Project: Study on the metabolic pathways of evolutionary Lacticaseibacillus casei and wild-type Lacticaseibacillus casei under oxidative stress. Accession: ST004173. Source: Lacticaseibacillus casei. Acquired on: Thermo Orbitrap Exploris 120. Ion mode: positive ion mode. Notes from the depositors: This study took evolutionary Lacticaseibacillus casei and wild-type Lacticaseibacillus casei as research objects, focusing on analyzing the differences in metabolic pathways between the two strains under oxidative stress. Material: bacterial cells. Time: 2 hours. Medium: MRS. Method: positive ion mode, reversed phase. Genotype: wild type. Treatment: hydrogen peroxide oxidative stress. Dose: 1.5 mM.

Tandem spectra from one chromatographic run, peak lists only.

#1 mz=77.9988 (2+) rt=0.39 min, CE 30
131.9743	27
113.9636	60
102.8134	24
87.0042	100
77.9986	51
72.3007	27
69.0083	26
53.2000	24
48.7061	27
42.0339	24
41.5900	24
40.7684	26

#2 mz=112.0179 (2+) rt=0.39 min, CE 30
140.9755	9
135.9700	15
117.9595	12
101.0111	6
100.5099	62
100.0139	9
98.0072	11
91.5046	33
89.5028	6
89.0019	100
88.5063	10
88.0043	13
79.9967	37
70.9418	10

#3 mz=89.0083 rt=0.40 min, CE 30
87.0040	66
86.0062	5
82.9966	18
77.9988	100
77.0012	9
68.9935	11
42.0338	19

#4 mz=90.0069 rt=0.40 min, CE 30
88.0042	6
87.0040	62
82.9966	15
78.9990	6
77.9988	100
68.9934	10
44.0495	3
42.0338	19

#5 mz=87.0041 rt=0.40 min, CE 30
87.0043	60
77.9990	58
70.0649	100
69.0698	65
69.0332	63
46.0652	71
45.0334	51
44.0494	54
43.0179	75
42.0338	50

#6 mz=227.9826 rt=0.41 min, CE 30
100.1120	100

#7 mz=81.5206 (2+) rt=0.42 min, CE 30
99.8036	7
88.0233	9
79.0541	21
79.0178	95
76.5154	9
70.0126	100
67.5098	45
61.0074	28
58.5046	70
56.9648	35
53.0386	9
49.4995	24
46.6242	8
42.0339	20

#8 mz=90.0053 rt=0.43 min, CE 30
88.0042	8
87.0041	61
82.9966	20
78.9992	7
77.9988	100
68.9935	12
44.0495	3
42.0338	23

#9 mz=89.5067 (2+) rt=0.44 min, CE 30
131.9744	8
113.9636	65
98.5119	4
89.5066	6
87.0040	76
82.9966	16
78.5003	5
77.9987	100
68.9935	11
42.0338	21

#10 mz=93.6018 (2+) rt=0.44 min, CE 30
129.1387	5
112.1120	16
85.5903	11
85.0886	84
82.5371	6
72.0808	12
71.5748	8
71.0730	100
71.0291	12
62.0238	6
58.0651	15
57.0573	9

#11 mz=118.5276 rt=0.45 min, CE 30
76.9330	17
72.0808	100
59.0729	14
58.0651	8

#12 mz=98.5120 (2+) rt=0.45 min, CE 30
131.9742	6
113.9637	56
89.5068	20
88.0041	10
87.0040	78
82.9964	9
78.9993	9
78.5003	6
77.9988	100
71.0491	13
68.9935	9
58.0308	6
48.4200	5
45.6264	5

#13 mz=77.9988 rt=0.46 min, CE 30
77.9989	100
74.7126	36
42.0339	45

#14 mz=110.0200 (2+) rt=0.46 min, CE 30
131.9741	8
113.9636	45
99.5122	4
98.5119	23
90.0083	4
89.5067	40
88.0042	4
87.5053	4
87.0040	66
82.9966	5
78.9988	4
78.5003	5
77.9987	100
68.9934	11

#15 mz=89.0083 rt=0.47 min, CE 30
87.0040	65
86.0065	4
82.9966	22
77.9988	100
77.0012	7
68.9935	13
42.0338	20

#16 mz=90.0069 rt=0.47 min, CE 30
88.0043	6
87.0041	59
82.9966	20
78.9989	6
77.9988	100
68.9935	13
44.0495	4
42.0338	21

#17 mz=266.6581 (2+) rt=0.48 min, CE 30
387.1871	8
386.2034	6
258.1456	7
240.1347	6
147.1128	8
130.0863	8
129.1023	20
110.0712	9
102.0548	4
85.0841	4
84.0808	100
84.0446	5

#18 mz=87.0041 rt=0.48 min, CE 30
87.0039	44
77.9987	45
70.0653	99
69.0698	62
68.9821	37
59.0494	42
46.0651	100
45.0336	41
44.0495	55
43.0178	90
42.0339	61

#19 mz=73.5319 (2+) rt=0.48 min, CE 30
82.5371	6
82.0138	11
80.0344	3
73.5318	5
71.5297	12
71.0291	100
67.0216	8
62.5244	9
62.0238	84
53.0185	7
50.5158	4
42.0338	4

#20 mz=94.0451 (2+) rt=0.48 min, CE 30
83.0378	10
82.5370	58
82.0138	16
74.0325	9
73.5318	53
71.5297	12
71.0291	90
67.0216	9
62.5244	12
62.0238	100
53.0185	14

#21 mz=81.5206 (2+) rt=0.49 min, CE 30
81.5205	3
79.0179	38
71.0292	4
70.5143	4
70.0126	100
67.5098	6
61.0073	64
58.5046	23
56.9648	45
49.4993	29
42.0338	21
40.4940	10

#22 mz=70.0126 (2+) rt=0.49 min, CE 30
88.0231	5
81.5206	3
79.0179	55
75.2101	3
70.0126	100
67.5099	38
61.0073	52
58.5046	97
56.9648	98
49.4993	65
42.0338	44
40.4941	11

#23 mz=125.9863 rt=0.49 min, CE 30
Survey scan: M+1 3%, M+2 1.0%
84.9597	100

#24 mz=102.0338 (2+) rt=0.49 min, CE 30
81.5205	7
79.0178	34
70.5145	4
70.0125	100
61.0073	70
58.5046	5
56.9648	10
49.4993	7

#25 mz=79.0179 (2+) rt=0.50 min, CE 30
90.5259	4
88.0231	12
81.5207	4
79.0179	87
76.5150	4
70.0126	100
67.5099	24
61.0073	28
58.5046	35
56.9648	25
49.4993	19
42.0338	10

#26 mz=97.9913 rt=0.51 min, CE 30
56.9648	100

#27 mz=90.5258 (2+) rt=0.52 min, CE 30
88.0233	4
88.0044	4
81.5206	4
79.0179	38
70.5144	4
70.0126	100
67.5099	3
61.0073	68
58.5046	9
56.9649	14
49.4993	10
42.0339	6

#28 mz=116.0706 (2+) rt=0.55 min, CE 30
175.1189	9
116.0706	100
84.0808	6
70.0652	97

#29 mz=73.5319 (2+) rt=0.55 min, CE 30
84.0807	5
82.5369	5
82.0138	16
80.0339	3
73.5318	5
71.5296	13
71.0291	100
67.0216	21
62.5243	12
62.0238	88
53.0188	7
51.0573	43
42.0338	6

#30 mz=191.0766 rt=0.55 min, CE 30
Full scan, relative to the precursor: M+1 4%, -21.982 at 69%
191.0766	100
122.9244	1
